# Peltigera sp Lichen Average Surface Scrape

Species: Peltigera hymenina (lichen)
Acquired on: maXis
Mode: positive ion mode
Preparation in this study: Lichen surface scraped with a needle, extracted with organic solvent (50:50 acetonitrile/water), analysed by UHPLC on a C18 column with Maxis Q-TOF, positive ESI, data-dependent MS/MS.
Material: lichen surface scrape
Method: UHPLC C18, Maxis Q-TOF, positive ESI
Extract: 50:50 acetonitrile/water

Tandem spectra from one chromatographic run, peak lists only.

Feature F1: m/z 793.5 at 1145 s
peak_mz = np.array([76.2, 151.1, 164.1, 195.1, 202.5, 206.1, 221.2, 236.2, 251.2, 266.2, 301.2, 333.9, 350.2, 408.3, 409.3, 410.3, 410.3, 412.1, 455.3, 463.4, 658.2, 724.9, 771.6, 789.6, 791.7, 793.5, 793.6, 793.7])
ab = np.array([7, 6, 7, 6, 7, 8, 11, 9, 8, 11, 7, 7, 7, 11, 10, 10, 6, 7, 14, 6, 6, 6, 6, 8, 12, 100, 10, 11])

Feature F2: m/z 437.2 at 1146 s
peak_mz = np.array([131.0, 154.2, 159.8, 173.1, 175.0, 177.1, 182.1, 216.9, 217.1, 252.9, 301.0, 301.2, 301.3, 302.2, 318.3, 320.9, 340.3, 357.4, 369.2, 370.0, 371.2, 372.2, 372.2, 399.2, 435.2, 435.3, 437.2, 437.4])
ab = np.array([6, 7, 7, 6, 6, 6, 5, 6, 7, 6, 17, 13, 8, 7, 5, 6, 7, 20, 7, 6, 14, 6, 15, 6, 6, 6, 100, 9])

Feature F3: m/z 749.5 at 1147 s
peak_mz = np.array([121.9, 178.9, 209.0, 227.0, 252.9, 261.1, 266.0, 305.0, 320.9, 362.9, 445.3, 447.3, 465.3, 472.9, 476.3, 493.0, 507.9, 522.6, 542.4, 614.0, 615.5, 655.3, 705.0, 746.6, 746.7, 749.4, 749.5, 749.6])
ab = np.array([7, 6, 6, 12, 7, 6, 6, 8, 6, 6, 6, 7, 7, 9, 7, 6, 6, 8, 8, 6, 6, 6, 7, 7, 9, 6, 100, 7])

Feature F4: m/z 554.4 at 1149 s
peak_mz = np.array([122.1, 151.1, 227.0, 265.9, 277.2, 287.1, 297.3, 301.2, 301.9, 321.1, 324.3, 369.2, 420.9, 421.3, 463.4, 496.8, 509.1, 517.2, 523.3, 529.0, 543.4, 550.5, 551.4, 551.4, 551.6, 552.5, 552.6, 554.4])
ab = np.array([11, 10, 10, 10, 10, 11, 9, 9, 9, 12, 9, 10, 9, 9, 9, 12, 9, 9, 9, 9, 9, 9, 23, 9, 18, 9, 10, 100])

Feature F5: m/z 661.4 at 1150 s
peak_mz = np.array([46.1, 156.1, 159.0, 165.2, 184.9, 217.1, 227.0, 228.2, 239.3, 259.5, 261.1, 271.0, 276.0, 357.3, 362.9, 430.9, 454.9, 461.1, 480.4, 498.9, 523.4, 587.3, 628.4, 659.3, 659.5, 661.5, 661.6, 661.7])
ab = np.array([12, 11, 9, 9, 9, 18, 28, 11, 10, 8, 11, 9, 9, 9, 11, 9, 9, 9, 9, 10, 9, 10, 9, 10, 14, 100, 10, 9])

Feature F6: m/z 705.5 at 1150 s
peak_mz = np.array([91.0, 109.8, 118.9, 159.0, 226.9, 228.0, 336.3, 339.0, 362.9, 373.1, 401.9, 424.3, 430.9, 431.4, 433.9, 444.2, 463.2, 498.9, 505.3, 537.2, 566.9, 567.3, 615.3, 635.9, 637.5, 703.7, 705.5, 705.6])
ab = np.array([8, 8, 8, 21, 38, 8, 9, 8, 14, 8, 8, 8, 26, 9, 8, 10, 8, 13, 9, 8, 10, 8, 10, 9, 9, 8, 100, 8])

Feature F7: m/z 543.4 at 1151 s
peak_mz = np.array([72.9, 135.0, 146.1, 173.1, 200.9, 227.0, 234.1, 287.2, 336.6, 336.9, 337.1, 349.1, 359.9, 397.1, 405.2, 437.2, 441.3, 475.1, 492.8, 496.8, 497.4, 540.3, 540.4, 540.8, 540.9, 541.5, 543.4, 543.5])
ab = np.array([11, 8, 9, 14, 8, 16, 9, 8, 11, 9, 9, 10, 11, 8, 8, 9, 9, 9, 9, 9, 11, 8, 12, 9, 9, 9, 100, 9])

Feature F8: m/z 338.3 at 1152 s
peak_mz = np.array([49.1, 50.5, 75.7, 98.1, 111.1, 117.1, 125.1, 137.1, 139.1, 142.1, 151.1, 156.1, 163.2, 163.7, 171.2, 184.2, 212.2, 221.2, 229.5, 241.2, 266.3, 278.1, 301.8, 303.3, 321.3, 336.3, 338.3, 338.3])
ab = np.array([8, 6, 6, 7, 10, 6, 6, 7, 6, 6, 7, 9, 8, 6, 6, 7, 11, 6, 6, 7, 7, 6, 6, 8, 23, 7, 6, 100])

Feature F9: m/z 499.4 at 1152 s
peak_mz = np.array([63.5, 87.1, 109.1, 123.3, 133.3, 156.9, 159.0, 161.0, 204.5, 221.0, 226.9, 245.1, 294.9, 362.9, 389.3, 394.3, 428.3, 455.3, 456.1, 456.3, 456.8, 457.1, 460.4, 468.4, 496.4, 497.3, 497.4, 499.4])
ab = np.array([9, 10, 9, 9, 9, 8, 11, 8, 12, 10, 90, 8, 10, 19, 9, 9, 11, 18, 8, 23, 8, 12, 8, 10, 9, 9, 9, 100])

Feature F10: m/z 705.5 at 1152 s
peak_mz = np.array([93.3, 130.0, 173.1, 199.1, 226.9, 228.2, 243.9, 262.1, 302.0, 362.9, 365.1, 369.2, 416.0, 430.9, 432.9, 437.2, 439.0, 498.9, 513.4, 524.2, 546.5, 560.5, 566.9, 573.2, 641.1, 702.9, 703.7, 705.5])
ab = np.array([8, 6, 8, 8, 20, 9, 7, 7, 8, 17, 7, 6, 6, 38, 7, 8, 7, 18, 7, 7, 7, 7, 13, 10, 7, 10, 9, 100])

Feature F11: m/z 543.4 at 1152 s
peak_mz = np.array([136.1, 159.0, 173.1, 201.0, 205.1, 217.1, 315.1, 343.2, 360.9, 362.3, 394.2, 399.7, 411.2, 430.9, 441.3, 459.2, 472.1, 478.2, 489.9, 505.0, 507.1, 511.8, 512.9, 538.7, 540.8, 541.2, 543.4, 543.6])
ab = np.array([6, 6, 5, 6, 6, 6, 5, 8, 6, 6, 5, 6, 7, 6, 6, 6, 5, 6, 8, 6, 6, 6, 9, 6, 6, 6, 100, 6])

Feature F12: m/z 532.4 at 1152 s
peak_mz = np.array([91.4, 158.9, 159.0, 173.1, 227.0, 232.9, 295.1, 357.2, 362.9, 395.2, 453.8, 456.0, 463.8, 464.2, 465.2, 468.8, 474.5, 476.4, 490.4, 492.1, 524.5, 529.4, 529.4, 529.9, 530.4, 530.5, 532.4, 532.5])
ab = np.array([9, 9, 26, 8, 22, 11, 11, 10, 12, 10, 8, 8, 9, 10, 10, 9, 9, 10, 9, 11, 8, 40, 13, 9, 14, 23, 100, 11])

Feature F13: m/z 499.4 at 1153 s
peak_mz = np.array([57.9, 68.6, 110.7, 134.0, 159.0, 162.0, 172.1, 175.7, 176.2, 208.1, 217.1, 227.0, 228.0, 229.0, 244.0, 255.2, 257.1, 294.9, 362.9, 396.2, 420.3, 445.0, 455.3, 457.1, 497.3, 497.4, 499.4, 499.5])
ab = np.array([6, 5, 4, 4, 8, 4, 6, 4, 6, 5, 4, 28, 5, 5, 5, 5, 5, 4, 7, 5, 6, 5, 7, 5, 5, 6, 100, 5])

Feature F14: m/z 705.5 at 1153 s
peak_mz = np.array([158.7, 159.0, 164.1, 196.5, 216.1, 217.1, 226.9, 228.0, 262.6, 294.9, 325.5, 336.3, 336.9, 388.6, 430.8, 430.9, 432.9, 470.1, 480.3, 498.9, 547.5, 573.3, 635.5, 643.7, 702.5, 702.6, 705.5, 705.8])
ab = np.array([8, 14, 8, 10, 7, 8, 48, 12, 7, 8, 9, 7, 7, 10, 7, 23, 8, 7, 7, 14, 9, 7, 10, 7, 9, 7, 100, 7])

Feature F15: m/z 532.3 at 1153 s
peak_mz = np.array([92.2, 133.1, 166.6, 173.1, 189.0, 190.9, 193.5, 227.0, 243.9, 261.5, 318.2, 327.2, 360.3, 362.3, 404.3, 424.0, 463.2, 477.2, 484.4, 500.4, 529.0, 529.4, 529.7, 530.4, 530.4, 530.5, 532.4, 532.5])
ab = np.array([9, 11, 9, 10, 9, 10, 9, 15, 8, 8, 9, 25, 10, 8, 9, 9, 9, 9, 10, 9, 9, 50, 10, 15, 29, 10, 100, 14])

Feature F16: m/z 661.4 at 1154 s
peak_mz = np.array([133.1, 153.2, 159.0, 171.1, 199.1, 217.1, 226.9, 240.0, 259.1, 275.9, 327.2, 336.9, 430.9, 456.9, 458.8, 481.3, 519.3, 522.9, 524.3, 561.4, 582.0, 587.4, 613.3, 628.9, 658.4, 658.5, 659.4, 661.4])
ab = np.array([7, 9, 8, 7, 10, 10, 10, 10, 9, 8, 7, 7, 7, 8, 7, 9, 8, 8, 8, 10, 8, 7, 8, 8, 7, 11, 11, 100])

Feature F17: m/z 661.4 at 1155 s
peak_mz = np.array([140.1, 181.9, 217.1, 233.0, 259.1, 281.2, 286.1, 375.9, 375.9, 376.2, 395.8, 464.2, 473.3, 478.4, 551.3, 587.4, 643.7, 645.6, 656.3, 657.9, 658.4, 658.4, 658.5, 659.5, 659.6, 661.4, 661.6, 661.6])
ab = np.array([4, 4, 8, 4, 4, 4, 5, 4, 4, 5, 4, 4, 4, 5, 4, 4, 4, 4, 4, 4, 4, 5, 5, 6, 4, 100, 5, 6])

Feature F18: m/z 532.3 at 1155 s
peak_mz = np.array([91.0, 221.0, 226.9, 240.3, 307.1, 327.2, 329.2, 351.7, 375.6, 381.0, 381.4, 394.6, 399.2, 460.8, 463.2, 464.2, 467.2, 489.1, 489.8, 497.8, 520.6, 521.9, 522.2, 529.4, 529.8, 530.4, 532.4, 532.5])
ab = np.array([7, 7, 7, 7, 7, 36, 7, 7, 7, 9, 7, 8, 9, 8, 10, 8, 9, 7, 8, 10, 7, 7, 10, 55, 7, 21, 100, 7])

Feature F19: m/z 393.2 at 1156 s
peak_mz = np.array([120.9, 123.9, 150.0, 159.0, 174.1, 190.0, 215.1, 229.0, 271.2, 275.8, 279.8, 283.9, 298.0, 309.7, 312.2, 327.2, 328.2, 331.3, 346.0, 353.0, 365.0, 370.9, 375.3, 375.5, 393.1, 393.2, 393.3, 393.3])
ab = np.array([2, 2, 3, 2, 2, 2, 4, 2, 2, 2, 2, 3, 3, 3, 3, 15, 3, 2, 2, 2, 3, 3, 3, 3, 3, 100, 2, 5])

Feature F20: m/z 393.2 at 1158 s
peak_mz = np.array([103.1, 112.1, 145.5, 171.1, 185.3, 194.1, 213.5, 215.9, 227.1, 230.7, 233.2, 244.0, 284.0, 290.8, 301.1, 326.1, 326.7, 327.2, 328.2, 329.2, 359.0, 360.3, 369.7, 391.0, 391.4, 393.1, 393.2, 393.3])
ab = np.array([3, 3, 3, 3, 3, 3, 3, 3, 3, 3, 3, 4, 3, 3, 3, 3, 3, 19, 5, 3, 3, 3, 3, 3, 4, 4, 100, 4])

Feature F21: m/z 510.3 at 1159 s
peak_mz = np.array([123.1, 159.0, 171.0, 216.5, 227.0, 269.1, 276.2, 359.9, 408.8, 416.5, 427.3, 439.1, 441.3, 443.3, 446.2, 455.3, 456.3, 467.2, 472.9, 474.3, 485.4, 489.4, 495.4, 499.9, 508.2, 508.3, 508.4, 510.3])
ab = np.array([8, 9, 9, 10, 21, 10, 8, 9, 10, 12, 8, 9, 19, 8, 9, 11, 8, 10, 9, 10, 12, 8, 8, 8, 10, 10, 9, 100])

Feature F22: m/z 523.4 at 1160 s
peak_mz = np.array([102.1, 107.1, 121.5, 199.7, 214.1, 226.9, 261.1, 270.3, 320.9, 385.2, 388.9, 405.1, 427.3, 437.3, 455.3, 455.3, 457.8, 465.3, 478.0, 488.8, 500.6, 502.4, 504.5, 521.3, 521.4, 523.0, 523.4, 523.6])
ab = np.array([3, 3, 3, 4, 4, 4, 11, 4, 4, 7, 5, 4, 4, 4, 4, 5, 4, 3, 4, 4, 5, 4, 4, 5, 5, 3, 100, 14])

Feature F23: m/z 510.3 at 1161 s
peak_mz = np.array([62.9, 130.5, 150.1, 171.0, 183.3, 189.1, 217.1, 226.7, 227.0, 305.2, 333.0, 336.8, 371.2, 402.0, 413.3, 421.4, 431.3, 441.3, 442.3, 467.3, 489.8, 492.2, 495.4, 507.3, 508.2, 508.3, 508.5, 510.3])
ab = np.array([10, 10, 12, 11, 9, 9, 9, 9, 16, 9, 11, 11, 14, 10, 9, 11, 9, 9, 9, 10, 9, 12, 9, 10, 9, 9, 18, 100])

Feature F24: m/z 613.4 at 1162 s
peak_mz = np.array([203.1, 217.1, 226.9, 263.2, 301.2, 311.9, 315.2, 320.9, 337.3, 345.2, 346.0, 355.1, 384.3, 391.2, 453.1, 465.3, 506.4, 517.6, 539.2, 545.3, 547.4, 576.4, 576.9, 610.5, 611.4, 611.9, 613.3, 613.4])
ab = np.array([8, 14, 5, 6, 6, 6, 5, 5, 5, 5, 5, 6, 5, 5, 5, 5, 6, 5, 6, 8, 5, 6, 7, 5, 5, 5, 7, 100])

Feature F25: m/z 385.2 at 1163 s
peak_mz = np.array([51.2, 116.8, 147.8, 149.0, 171.1, 177.1, 199.1, 209.6, 247.1, 248.3, 253.8, 288.1, 310.9, 321.4, 343.2, 344.0, 379.3, 383.2, 383.3, 385.1, 385.1, 385.2, 385.2, 385.6])
ab = np.array([15, 9, 7, 10, 11, 10, 9, 7, 10, 8, 7, 10, 7, 10, 9, 9, 7, 8, 21, 11, 9, 9, 100, 7])

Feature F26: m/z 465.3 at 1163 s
peak_mz = np.array([134.1, 140.1, 142.6, 147.1, 159.0, 188.9, 191.1, 197.0, 222.0, 226.9, 243.9, 278.6, 294.9, 327.9, 330.7, 356.9, 383.3, 395.2, 409.3, 430.3, 442.7, 452.8, 462.8, 463.3, 463.4, 465.2, 465.3, 465.4])
ab = np.array([8, 7, 7, 6, 6, 9, 7, 6, 8, 14, 7, 7, 9, 6, 6, 6, 7, 6, 8, 9, 6, 6, 8, 7, 7, 7, 100, 10])

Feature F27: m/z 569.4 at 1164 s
peak_mz = np.array([70.0, 131.0, 143.4, 150.1, 159.0, 216.4, 218.4, 227.0, 261.1, 294.9, 299.0, 312.2, 362.9, 363.9, 430.9, 437.2, 483.4, 486.0, 524.3, 524.4, 525.9, 533.3, 539.9, 566.3, 567.5, 569.2, 569.3, 569.4])
ab = np.array([6, 5, 6, 7, 6, 6, 8, 28, 6, 9, 6, 5, 36, 6, 15, 6, 6, 6, 7, 6, 8, 6, 6, 6, 11, 6, 11, 100])

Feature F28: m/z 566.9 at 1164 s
peak_mz = np.array([58.4, 68.2, 104.1, 150.0, 151.9, 159.0, 227.0, 230.0, 294.9, 340.3, 362.9, 375.2, 399.3, 410.3, 430.9, 431.4, 431.9, 441.3, 451.4, 465.3, 466.3, 499.3, 524.3, 525.4, 547.5, 564.3, 565.4, 567.0])
ab = np.array([27, 26, 24, 24, 27, 62, 88, 44, 39, 32, 100, 26, 26, 25, 49, 27, 28, 26, 28, 25, 38, 29, 49, 27, 26, 30, 25, 30])

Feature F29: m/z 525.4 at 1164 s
peak_mz = np.array([106.8, 159.0, 199.0, 251.2, 270.3, 271.2, 298.4, 302.2, 323.8, 363.3, 387.2, 387.3, 455.3, 457.8, 476.1, 480.6, 483.3, 488.2, 488.3, 500.0, 509.9, 510.4, 522.6, 523.4, 523.6, 525.3, 525.4, 525.6])
ab = np.array([8, 7, 6, 9, 6, 6, 6, 7, 6, 7, 6, 6, 11, 6, 6, 8, 6, 8, 9, 7, 6, 6, 19, 28, 12, 23, 100, 6])

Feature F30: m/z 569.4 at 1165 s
peak_mz = np.array([48.2, 95.6, 130.0, 159.0, 225.1, 226.9, 231.0, 246.8, 294.9, 300.9, 312.3, 362.7, 362.9, 411.3, 428.7, 430.9, 479.4, 481.3, 499.4, 511.4, 524.3, 525.3, 532.4, 551.0, 567.3, 569.3, 569.3, 569.4])
ab = np.array([3, 3, 3, 3, 3, 14, 3, 3, 4, 3, 3, 3, 12, 3, 3, 5, 3, 3, 5, 3, 8, 3, 5, 3, 4, 3, 4, 100])

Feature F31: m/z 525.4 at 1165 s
peak_mz = np.array([123.1, 137.1, 184.9, 188.1, 203.2, 217.1, 226.9, 243.1, 243.9, 266.0, 271.2, 378.2, 380.5, 390.9, 392.6, 443.1, 456.8, 465.3, 488.3, 489.3, 518.3, 522.6, 523.3, 523.3, 523.4, 523.6, 525.3, 525.4])
ab = np.array([4, 3, 4, 3, 4, 4, 6, 3, 3, 3, 3, 3, 4, 5, 3, 4, 3, 5, 4, 4, 4, 10, 3, 4, 5, 4, 7, 100])

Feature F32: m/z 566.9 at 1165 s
peak_mz = np.array([122.1, 130.0, 135.1, 141.6, 159.0, 177.0, 227.0, 228.0, 255.2, 294.9, 310.3, 321.0, 325.1, 349.2, 357.9, 362.9, 373.4, 430.9, 465.3, 466.3, 499.4, 499.9, 546.5, 548.6, 561.2, 564.4, 566.5, 567.2])
ab = np.array([24, 18, 20, 19, 61, 21, 100, 18, 19, 29, 18, 20, 20, 18, 23, 51, 22, 60, 35, 24, 33, 18, 19, 20, 24, 18, 18, 18])

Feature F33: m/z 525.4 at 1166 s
peak_mz = np.array([135.7, 159.0, 223.7, 243.1, 252.9, 261.1, 264.9, 274.5, 366.1, 372.2, 393.0, 406.5, 428.3, 441.3, 442.3, 442.7, 465.3, 466.0, 467.3, 483.4, 488.3, 488.8, 507.4, 522.6, 523.4, 523.6, 525.3, 525.4])
ab = np.array([3, 3, 4, 2, 3, 4, 2, 3, 2, 2, 3, 3, 2, 2, 2, 2, 3, 3, 2, 3, 2, 3, 2, 4, 3, 4, 5, 100])

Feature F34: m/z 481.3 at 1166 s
peak_mz = np.array([115.9, 125.1, 158.0, 183.1, 203.1, 225.1, 236.2, 303.2, 316.3, 321.3, 349.2, 379.3, 385.2, 399.0, 421.4, 441.3, 453.8, 461.3, 461.4, 462.4, 477.9, 479.3, 479.4, 481.3, 481.3, 481.4, 481.5, 481.6])
ab = np.array([4, 4, 6, 4, 4, 4, 5, 5, 4, 24, 4, 5, 4, 5, 15, 28, 4, 4, 30, 12, 4, 7, 38, 26, 100, 14, 6, 5])

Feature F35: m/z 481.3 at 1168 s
peak_mz = np.array([97.1, 125.1, 131.1, 155.1, 171.0, 217.1, 225.1, 321.3, 322.3, 381.7, 421.4, 422.4, 423.4, 425.4, 438.7, 441.3, 442.3, 444.3, 461.4, 462.4, 463.4, 463.6, 479.3, 479.4, 479.5, 481.2, 481.3, 481.3])
ab = np.array([6, 7, 7, 6, 7, 7, 7, 20, 7, 6, 11, 9, 10, 7, 6, 24, 10, 6, 50, 28, 23, 6, 8, 72, 7, 7, 38, 100])

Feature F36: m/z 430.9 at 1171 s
peak_mz = np.array([102.9, 127.2, 158.6, 159.0, 160.0, 165.2, 185.9, 197.0, 207.1, 227.0, 228.0, 262.9, 294.9, 295.0, 311.3, 393.2, 395.2, 404.2, 415.3, 425.4, 428.0, 428.2, 428.3, 429.2, 429.3, 429.3, 431.2, 431.3])
ab = np.array([11, 8, 8, 7, 7, 8, 7, 9, 7, 100, 7, 8, 7, 9, 7, 8, 8, 7, 5, 8, 7, 7, 16, 8, 9, 24, 7, 8])

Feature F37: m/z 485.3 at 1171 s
peak_mz = np.array([157.0, 215.0, 226.9, 236.3, 313.2, 315.2, 325.3, 341.3, 386.3, 387.3, 411.4, 418.3, 441.3, 442.3, 443.3, 447.3, 460.6, 462.1, 482.3, 482.3, 482.8, 483.3, 483.4, 485.3])
ab = np.array([7, 8, 14, 10, 12, 9, 7, 10, 7, 7, 9, 9, 21, 26, 13, 8, 12, 7, 10, 15, 8, 11, 24, 100])

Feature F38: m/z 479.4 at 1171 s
peak_mz = np.array([117.4, 119.0, 125.1, 167.8, 177.1, 178.1, 217.1, 225.1, 227.0, 227.1, 290.9, 315.2, 321.3, 374.3, 415.8, 421.2, 422.4, 422.4, 427.3, 428.3, 431.5, 441.3, 442.3, 461.4, 461.4, 462.4, 476.3, 479.4])
ab = np.array([9, 9, 8, 11, 10, 8, 11, 11, 9, 12, 11, 10, 32, 8, 10, 10, 14, 9, 12, 9, 12, 49, 9, 12, 56, 22, 10, 100])

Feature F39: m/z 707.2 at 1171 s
peak_mz = np.array([55.9, 130.0, 223.1, 223.1, 226.9, 228.0, 237.2, 268.2, 294.9, 349.2, 357.1, 365.0, 393.3, 395.2, 500.9, 504.9, 567.8, 619.9, 629.6, 639.5, 651.5, 657.3, 673.4, 692.6, 705.1, 705.5, 707.2, 707.5])
ab = np.array([12, 10, 12, 9, 32, 9, 10, 10, 9, 11, 9, 9, 10, 9, 13, 10, 9, 9, 9, 14, 9, 11, 9, 11, 15, 25, 100, 10])

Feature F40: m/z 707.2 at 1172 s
peak_mz = np.array([73.8, 77.3, 159.0, 217.1, 225.0, 226.1, 227.0, 261.2, 326.0, 362.9, 363.2, 393.0, 430.9, 438.0, 465.4, 523.4, 546.3, 571.4, 573.2, 641.5, 673.0, 687.0, 694.4, 704.4, 704.6, 705.0, 705.5, 707.2])
ab = np.array([6, 7, 10, 6, 6, 6, 29, 6, 6, 10, 8, 6, 7, 6, 6, 6, 7, 6, 7, 6, 8, 6, 6, 6, 6, 6, 19, 100])

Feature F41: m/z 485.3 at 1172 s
peak_mz = np.array([49.9, 80.9, 121.1, 192.0, 211.0, 225.5, 226.9, 302.9, 313.4, 315.2, 315.2, 332.1, 336.7, 351.2, 371.2, 385.2, 431.8, 434.6, 441.0, 441.3, 442.3, 443.3, 482.3, 482.8, 483.3, 483.4, 485.0, 485.3])
ab = np.array([7, 8, 10, 8, 10, 8, 8, 9, 9, 17, 8, 8, 8, 8, 11, 8, 11, 8, 8, 16, 32, 12, 22, 10, 11, 20, 9, 100])

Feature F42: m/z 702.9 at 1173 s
peak_mz = np.array([48.4, 122.1, 125.7, 146.1, 148.7, 159.0, 227.0, 229.0, 339.3, 362.9, 363.2, 383.1, 429.1, 430.9, 431.9, 445.1, 451.2, 471.3, 498.9, 565.3, 566.9, 567.9, 568.0, 590.4, 635.0, 636.5, 672.4, 702.9])
ab = np.array([25, 25, 33, 28, 25, 52, 100, 45, 27, 35, 41, 26, 26, 98, 25, 36, 31, 28, 63, 31, 38, 26, 27, 31, 25, 29, 52, 34])

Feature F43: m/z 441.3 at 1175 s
peak_mz = np.array([125.1, 171.0, 206.4, 209.1, 217.2, 219.6, 227.0, 237.2, 251.2, 279.7, 310.9, 315.0, 315.2, 342.8, 360.7, 371.2, 373.2, 401.1, 403.0, 419.3, 421.3, 438.2, 438.3, 438.8, 439.1, 439.2, 441.2, 441.3])
ab = np.array([4, 3, 3, 3, 3, 4, 3, 4, 3, 3, 3, 4, 4, 3, 4, 4, 4, 3, 3, 3, 4, 3, 4, 3, 4, 4, 3, 100])

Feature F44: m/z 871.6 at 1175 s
peak_mz = np.array([141.8, 147.1, 159.0, 201.0, 215.1, 227.0, 252.9, 362.9, 365.0, 419.3, 430.9, 441.3, 455.3, 455.3, 455.3, 461.4, 533.3, 534.3, 535.2, 566.9, 592.3, 593.3, 594.3, 760.6, 813.0, 838.8, 868.5, 871.6])
ab = np.array([12, 13, 11, 12, 10, 42, 11, 11, 11, 11, 20, 28, 21, 17, 18, 21, 57, 28, 12, 11, 48, 100, 37, 12, 10, 13, 12, 100])

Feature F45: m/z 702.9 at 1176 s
peak_mz = np.array([46.4, 124.9, 130.0, 136.1, 149.0, 154.2, 159.0, 182.2, 187.3, 227.0, 284.9, 294.9, 295.1, 362.9, 371.1, 379.9, 430.9, 431.9, 445.2, 457.3, 498.9, 547.1, 566.9, 645.4, 672.4, 699.7, 700.6, 702.6])
ab = np.array([14, 14, 14, 14, 15, 14, 39, 13, 14, 90, 16, 17, 14, 60, 14, 14, 100, 16, 15, 14, 45, 14, 13, 17, 14, 17, 18, 18])

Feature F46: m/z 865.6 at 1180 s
peak_mz = np.array([149.0, 156.6, 171.2, 173.0, 173.1, 179.0, 183.0, 227.0, 239.0, 252.9, 294.9, 438.4, 443.3, 451.4, 457.4, 458.3, 492.3, 521.2, 533.3, 537.4, 573.5, 592.3, 594.3, 649.9, 650.9, 782.6, 865.6, 865.8])
ab = np.array([9, 8, 8, 8, 8, 8, 8, 23, 8, 9, 8, 9, 14, 8, 9, 8, 9, 8, 12, 8, 8, 17, 8, 8, 9, 8, 100, 13])

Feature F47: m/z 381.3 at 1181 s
peak_mz = np.array([136.8, 146.0, 149.1, 159.0, 163.2, 166.2, 175.9, 176.0, 200.1, 226.9, 270.2, 311.1, 315.2, 316.1, 356.4, 379.2, 379.2, 381.2, 381.2, 381.3])
ab = np.array([7, 9, 10, 5, 10, 9, 9, 12, 8, 7, 7, 10, 8, 8, 8, 5, 8, 8, 10, 100])

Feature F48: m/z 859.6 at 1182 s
peak_mz = np.array([159.0, 226.9, 243.0, 265.9, 274.4, 287.1, 294.9, 300.0, 332.3, 352.0, 362.9, 366.9, 371.2, 383.2, 395.0, 430.9, 437.2, 441.3, 442.3, 469.3, 471.1, 489.2, 498.9, 519.3, 700.9, 733.5, 788.9, 857.2])
ab = np.array([21, 24, 9, 8, 8, 9, 10, 8, 8, 9, 36, 8, 9, 9, 8, 13, 12, 100, 34, 9, 9, 8, 10, 8, 8, 9, 8, 11])

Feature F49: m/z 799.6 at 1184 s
peak_mz = np.array([45.1, 136.1, 243.0, 249.2, 267.0, 277.1, 284.0, 305.0, 315.2, 320.9, 371.2, 379.4, 381.3, 382.3, 430.9, 440.6, 440.8, 440.9, 441.0, 441.3, 442.3, 443.3, 498.9, 524.8, 583.9, 605.5, 645.4, 799.7])
ab = np.array([8, 8, 8, 10, 9, 8, 8, 8, 13, 8, 11, 8, 17, 8, 10, 9, 9, 8, 9, 100, 41, 12, 8, 8, 8, 8, 8, 10])

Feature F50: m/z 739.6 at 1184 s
peak_mz = np.array([149.0, 159.0, 197.1, 226.9, 228.0, 228.1, 236.2, 243.9, 259.1, 266.0, 306.3, 310.3, 365.1, 381.3, 382.3, 383.3, 430.9, 451.4, 469.9, 488.1, 605.9, 682.4, 736.5, 736.6, 737.5, 739.5, 739.5, 739.7])
ab = np.array([6, 7, 5, 18, 6, 6, 7, 6, 7, 6, 5, 6, 6, 100, 12, 11, 11, 6, 12, 5, 7, 5, 8, 7, 6, 7, 9, 7])

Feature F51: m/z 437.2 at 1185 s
peak_mz = np.array([95.2, 163.0, 181.0, 196.1, 197.2, 197.5, 209.7, 231.0, 233.1, 251.3, 280.5, 308.9, 315.2, 322.8, 324.3, 342.3, 357.4, 358.4, 365.3, 369.0, 369.2, 371.2, 371.2, 373.7, 402.9, 435.3, 437.2, 437.2])
ab = np.array([13, 9, 9, 10, 9, 10, 13, 9, 13, 9, 9, 9, 11, 9, 9, 10, 16, 9, 11, 11, 8, 17, 10, 8, 11, 9, 11, 100])
